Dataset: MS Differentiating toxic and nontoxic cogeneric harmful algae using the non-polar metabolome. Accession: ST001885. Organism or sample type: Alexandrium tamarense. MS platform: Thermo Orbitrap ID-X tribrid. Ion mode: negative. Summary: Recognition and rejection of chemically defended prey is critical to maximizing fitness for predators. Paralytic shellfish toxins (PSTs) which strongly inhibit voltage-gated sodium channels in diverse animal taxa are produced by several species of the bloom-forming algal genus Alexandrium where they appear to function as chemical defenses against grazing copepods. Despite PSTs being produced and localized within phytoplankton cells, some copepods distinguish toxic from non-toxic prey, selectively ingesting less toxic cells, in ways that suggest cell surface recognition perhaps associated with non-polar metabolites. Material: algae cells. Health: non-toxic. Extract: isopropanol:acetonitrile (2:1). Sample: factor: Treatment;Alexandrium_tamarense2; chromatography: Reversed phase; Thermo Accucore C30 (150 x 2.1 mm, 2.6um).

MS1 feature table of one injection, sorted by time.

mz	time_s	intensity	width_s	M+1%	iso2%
381.192	53	8.7e5	12	-	-
509.217	53	8.2e5	10	-	-
597.291	53	7.7e5	14	-	-
375.158	53	7.3e5	8	-	-
358.195	53	7.0e5	9	-	-
585.255	53	7.0e5	8	-	-
417.169	53	6.8e5	6	-	-
372.174	53	6.3e5	8	-	-
477.235	53	6.2e5	7	-	-
347.171	53	6.2e5	10	-	-
330.164	53	5.0e5	7	-	-
389.182	54	1.3e6	10	-	-
215.093	54	1.3e6	10	-	-
437.195	54	1.2e6	11	-	-
367.212	54	1.1e6	14	-	-
259.156	54	9.6e5	10	-	-
309.111	54	8.6e5	9	-	-
519.238	54	7.8e5	9	-	-
351.158	54	7.8e5	9	-	-
533.262	54	7.5e5	9	-	-
475.256	54	7.4e5	12	-	-
525.235	54	7.3e5	9	-	-
579.257	54	7.2e5	9	-	-
389.173	54	6.9e5	7	-	-
563.262	54	6.8e5	8	-	-
475.211	54	6.4e5	12	-	-
417.250	54	5.2e5	9	-	-
413.114	54	5.1e5	7	-	-
489.235	54	1.3e6	10	-	-
483.224	54	1.3e6	9	-	-
419.184	54	1.2e6	9	-	-
469.209	54	1.1e6	9	-	-
411.166	54	1.0e6	10	-	-
533.217	54	1.0e6	9	-	-
461.240	54	1.0e6	10	-	-
545.262	54	1.0e6	11	-	-
317.160	54	9.9e5	10	-	-
447.216	54	9.9e5	9	-	-
525.272	54	9.6e5	14	-	-
587.270	54	8.9e5	9	-	-
